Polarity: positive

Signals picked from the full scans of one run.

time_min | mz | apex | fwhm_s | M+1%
0.52 | 102.090 | 6.1e0 | 5 | -
0.54 | 113.964 | 5.1e1 | 16 | -
0.54 | 163.942 | 1.2e1 | 6 | -
0.55 | 135.948 | 1.6e1 | 9 | -
0.57 | 118.940 | 1.7e1 | 5 | -
0.57 | 241.891 | 1.1e1 | 5 | -
0.57 | 128.953 | 3.9e1 | 6 | -
0.58 | 241.886 | 1.6e1 | 4 | -
0.60 | 186.957 | 2.5e1 | 7 | -
0.60 | 159.970 | 1.2e1 | 3 | -
0.60 | 130.010 | 9.1e0 | 4 | -
0.61 | 117.942 | 1.8e1 | 4 | -
0.61 | 142.959 | 9.1e0 | 4 | -
0.61 | 236.934 | 7.1e0 | 4 | -
0.62 | 117.936 | 2.6e1 | 5 | -
0.62 | 139.025 | 6.1e0 | 5 | -
0.63 | 262.853 | 1.2e1 | 5 | -
0.63 | 135.946 | 1.7e1 | 4 | -
0.64 | 128.949 | 4.4e1 | 3 | -
0.66 | 139.965 | 8.1e0 | 8 | -
0.67 | 143.959 | 2.2e1 | 5 | -
0.68 | 129.140 | 1.0e1 | 4 | -
0.69 | 153.032 | 1.9e1 | 4 | -
0.70 | 105.005 | 3.4e1 | 4 | -
0.70 | 612.880 | 3.3e1 | 3 | -
0.70 | 610.874 | 3.2e1 | 4 | -
0.70 | 450.899 | 3.1e1 | 3 | -
0.70 | 123.040 | 3.0e1 | 4 | -
0.70 | 529.856 | 2.9e1 | 3 | -
0.70 | 170.067 | 1.0e1 | 3 | -
0.71 | 215.916 | 5.0e1 | 3 | -
0.71 | 411.922 | 4.3e1 | 3 | -
0.71 | 100.027 | 4.1e1 | 5 | -
0.71 | 117.947 | 3.5e1 | 3 | -
0.71 | 557.854 | 3.1e1 | 3 | -
0.71 | 152.040 | 2.5e1 | 4 | -
0.71 | 233.922 | 2.2e1 | 4 | -
0.71 | 786.799 | 1.9e1 | 3 | -
0.71 | 472.831 | 1.6e1 | 3 | -
0.71 | 685.818 | 1.2e1 | 3 | -
